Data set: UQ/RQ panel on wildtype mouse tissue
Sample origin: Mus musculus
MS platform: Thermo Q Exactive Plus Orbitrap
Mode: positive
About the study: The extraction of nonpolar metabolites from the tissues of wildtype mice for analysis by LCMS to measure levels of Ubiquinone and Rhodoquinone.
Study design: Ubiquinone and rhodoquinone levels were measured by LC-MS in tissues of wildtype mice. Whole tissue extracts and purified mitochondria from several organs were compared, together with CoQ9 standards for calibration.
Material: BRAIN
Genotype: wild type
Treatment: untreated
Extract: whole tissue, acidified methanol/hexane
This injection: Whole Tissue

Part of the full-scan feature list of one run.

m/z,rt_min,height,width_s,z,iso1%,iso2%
874.488,1.22,4.0e4,7,-,-,-
820.580,1.22,8.1e4,11,-,-,-
847.488,1.22,2.6e4,2,-,-,-
850.490,1.23,3.0e4,8,-,-,-
928.767,1.23,4.1e4,8,-,-,-
912.567,1.23,2.7e4,10,-,-,-
817.543,1.24,2.9e4,1,-,-,-
880.502,1.24,5.3e4,6,-,-,-
866.466,1.24,2.6e4,1,-,-,-
792.858,1.24,2.5e4,2,-,-,-
861.526,1.25,3.5e4,5,-,-,-
846.475,1.25,3.1e4,1,-,-,-
902.581,1.26,2.5e4,2,-,-,-
811.529,1.26,3.1e4,6,-,-,-
864.525,1.27,3.0e4,4,-,-,-
941.483,1.27,2.6e4,10,-,-,-
792.248,1.27,2.8e4,2,-,-,-
831.556,1.28,5.5e4,1,-,-,-
866.469,1.28,2.7e4,3,-,-,-
882.528,1.28,3.6e4,1,-,-,-
853.509,1.29,3.3e4,15,-,-,-
857.526,1.29,3.0e4,7,-,-,-
902.570,1.29,2.7e4,5,-,-,-
844.513,1.29,2.7e4,3,-,-,-
818.583,1.30,4.4e4,1,-,-,-
742.558,1.30,3.9e4,4,-,-,-
616.573,1.30,3.2e4,85,-,-,-
835.541,1.31,5.3e4,2,-,-,-
876.511,1.31,4.2e4,2,-,-,-
714.543,1.31,2.5e4,18,-,-,-
821.588,1.31,4.8e4,6,-,-,-
880.502,1.31,4.8e4,2,-,-,-
882.512,1.32,4.8e4,4,-,-,-
856.500,1.32,5.1e4,3,-,-,-
880.494,1.33,4.4e4,1,-,-,-
846.491,1.33,2.7e4,1,-,-,-
856.488,1.33,4.3e4,1,-,-,-
831.571,1.33,4.8e4,4,-,-,-
817.553,1.33,2.7e4,3,-,-,-
763.613,1.34,3.8e4,3,-,-,-
866.469,1.34,2.5e4,2,-,-,-
908.521,1.34,3.0e4,19,-,-,-
928.773,1.34,3.8e4,2,-,-,-
910.552,1.35,4.0e4,2,-,-,-
742.557,1.35,3.8e4,14,-,-,-
811.529,1.35,3.2e4,1,-,-,-
878.509,1.35,2.6e4,3,-,-,-
883.529,1.36,3.1e4,8,-,-,-
672.522,1.36,2.8e4,8,-,-,-
866.470,1.36,2.5e4,1,-,-,-
906.621,1.37,5.3e4,25,-,-,-
902.569,1.37,2.7e4,1,-,-,-
882.517,1.37,5.0e4,4,-,-,-
831.555,1.37,5.0e4,2,-,-,-
844.514,1.37,2.6e4,3,-,-,-
856.504,1.37,4.7e4,4,-,-,-
841.548,1.37,3.3e4,25,-,-,-
822.488,1.38,2.6e4,3,-,-,-
821.590,1.38,4.1e4,2,-,-,-
910.560,1.39,3.9e4,3,-,-,-
892.503,1.39,2.5e4,2,-,-,-
880.499,1.39,5.0e4,6,-,-,-
818.589,1.40,4.7e4,16,-,-,-
811.526,1.40,2.9e4,4,-,-,-
615.573,1.40,6.9e4,154,-,-,-
820.579,1.40,9.2e4,14,-,-,-
889.578,1.40,5.2e4,15,-,-,-
883.526,1.41,3.0e4,7,-,-,-
741.527,1.41,3.8e4,15,-,-,-
830.580,1.42,9.1e4,1,-,-,-
878.510,1.42,2.6e4,3,-,-,-
822.499,1.42,2.5e4,1,-,-,-
862.526,1.42,3.2e4,9,-,-,-
850.494,1.43,2.7e4,13,-,-,-
765.536,1.43,2.7e4,1,-,-,-
902.573,1.43,2.9e4,5,-,-,-
866.471,1.44,2.7e4,3,-,-,-
820.597,1.44,9.1e4,2,-,-,-
856.492,1.44,4.3e4,2,-,-,-
814.673,1.44,4.1e4,3,-,-,-
928.772,1.44,3.6e4,4,-,-,-
830.555,1.44,8.6e4,10,-,-,-
763.595,1.44,3.9e4,15,-,-,-
862.519,1.44,3.6e4,2,-,-,-
882.514,1.45,4.1e4,4,-,-,-
880.499,1.45,5.0e4,6,-,-,-
819.575,1.45,2.5e4,9,-,-,-
831.576,1.46,5.0e4,3,-,-,-
892.496,1.46,3.1e4,8,-,-,-
811.532,1.46,3.1e4,2,-,-,-
866.470,1.46,2.6e4,1,-,-,-
811.660,1.47,4.4e4,37,-,-,-
821.589,1.47,3.7e4,7,-,-,-
844.515,1.47,3.1e4,7,-,-,-
846.505,1.47,2.4e4,1,-,-,-
738.548,1.47,3.2e4,1,-,-,-
928.776,1.48,3.0e4,2,-,-,-
856.504,1.49,3.8e4,2,-,-,-
817.548,1.49,3.7e4,3,-,-,-
787.597,1.50,7.5e4,18,-,-,-
819.577,1.50,2.7e4,7,-,-,-
855.561,1.50,2.6e4,4,-,-,-
831.564,1.51,4.7e4,2,-,-,-
821.613,1.51,4.6e4,2,-,-,-
876.502,1.51,3.8e4,1,-,-,-
882.507,1.51,4.2e4,1,-,-,-
862.517,1.51,3.0e4,1,-,-,-
868.480,1.52,3.8e4,4,-,-,-
692.525,1.52,2.5e4,7,-,-,-
821.592,1.53,3.3e4,1,-,-,-
803.587,1.53,4.5e4,2,-,-,-
928.761,1.53,3.9e4,3,-,-,-
777.270,1.54,2.5e4,1,-,-,-
829.542,1.54,2.8e4,1,-,-,-
829.558,1.55,3.5e4,1,-,-,-
817.538,1.57,2.5e4,2,-,-,-
752.277,1.57,2.9e4,7,-,-,-
669.175,1.57,2.7e4,3,-,-,-
818.576,1.57,3.4e4,1,-,-,-
856.523,1.58,4.1e4,3,-,-,-
697.211,1.58,4.0e4,3,-,-,-
876.510,1.58,3.9e4,2,-,-,-
892.502,1.58,2.8e4,5,-,-,-
902.573,1.58,2.6e4,5,-,-,-
677.528,1.59,2.7e4,61,-,-,-
857.530,1.59,2.5e4,12,-,-,-
684.168,1.59,9.5e4,5,1,51,-
787.614,1.59,4.0e4,2,-,-,-
765.535,1.59,3.9e4,2,-,-,-
818.589,1.59,3.3e4,1,-,-,-
615.180,1.59,3.0e4,9,-,-,-
853.503,1.59,2.9e4,1,-,-,-
826.548,1.60,2.7e4,1,-,-,-
765.547,1.60,4.3e4,1,-,-,-
868.494,1.60,3.9e4,2,-,-,-
822.522,1.60,4.9e4,3,-,-,-
864.541,1.60,2.5e4,1,-,-,-
658.204,1.61,6.7e4,8,-,-,-
765.539,1.61,4.6e4,1,-,-,-
874.480,1.61,3.2e4,2,-,-,-
926.515,1.61,2.6e4,3,-,-,-
826.567,1.61,3.9e4,2,-,-,-
802.305,1.62,4.0e4,4,-,-,-
618.184,1.62,9.6e4,11,-,-,-
614.182,1.62,6.9e4,14,-,-,-
829.546,1.62,3.5e4,4,-,-,-
829.533,1.62,2.6e4,3,-,-,-
868.503,1.63,3.7e4,1,-,-,-
817.537,1.63,3.3e4,14,-,-,-
738.541,1.63,3.0e4,14,-,-,-
842.541,1.63,3.0e4,1,-,-,-
851.536,1.63,2.7e4,6,-,-,-
811.527,1.63,3.3e4,11,-,-,-
765.550,1.64,5.7e4,6,-,-,-
866.531,1.64,5.2e4,1,-,-,-
908.513,1.64,3.1e4,7,-,-,-
930.500,1.64,2.5e4,5,-,-,-
883.527,1.64,4.1e4,7,-,-,-
856.497,1.64,4.0e4,2,-,-,-
925.508,1.64,3.2e4,8,1,66,-
874.505,1.64,2.8e4,2,-,-,-
824.573,1.64,8.2e4,10,-,-,-
811.505,1.64,4.1e4,5,-,-,-
867.530,1.64,4.1e4,7,-,-,-
805.551,1.64,3.1e4,1,-,-,-
882.512,1.65,5.8e4,13,-,-,-
796.040,1.65,3.8e4,7,-,-,-
773.045,1.65,3.0e4,8,-,-,-
774.055,1.65,2.8e4,7,-,-,-
723.490,1.65,2.4e4,9,-,-,-
784.040,1.65,6.2e4,7,1,53,-
825.575,1.65,5.7e4,8,-,-,-
912.529,1.65,5.1e4,5,-,-,-
829.540,1.65,4.2e4,7,-,-,-
818.566,1.65,3.7e4,2,-,-,-
788.039,1.65,3.7e4,8,-,-,-
864.529,1.65,3.5e4,7,-,-,-
776.044,1.65,3.3e4,7,-,-,-
761.050,1.65,3.2e4,6,-,-,-
874.493,1.65,3.1e4,2,-,-,-
787.502,1.65,2.9e4,1,-,-,-
816.542,1.65,7.4e4,94,-,-,-
830.502,1.65,5.5e4,5,-,-,-
789.042,1.65,3.8e4,5,-,-,-
914.520,1.65,3.4e4,7,1,69,-
777.032,1.65,3.0e4,10,-,-,-
826.560,1.65,4.9e4,7,1,66,-
853.520,1.65,3.5e4,6,-,-,-
866.523,1.66,5.7e4,7,-,-,-
831.537,1.66,3.7e4,1,-,-,-
792.058,1.66,3.6e4,2,-,-,-
928.494,1.66,3.0e4,4,-,-,-
797.045,1.66,2.8e4,3,-,-,-
911.546,1.66,4.9e4,14,-,-,-
857.516,1.66,3.2e4,3,-,-,-
789.033,1.66,2.9e4,4,-,-,-
821.532,1.66,1.1e5,11,1,67,-
913.512,1.66,3.5e4,6,-,-,-
892.514,1.66,2.5e4,6,-,-,-
858.513,1.66,1.1e5,51,-,-,-
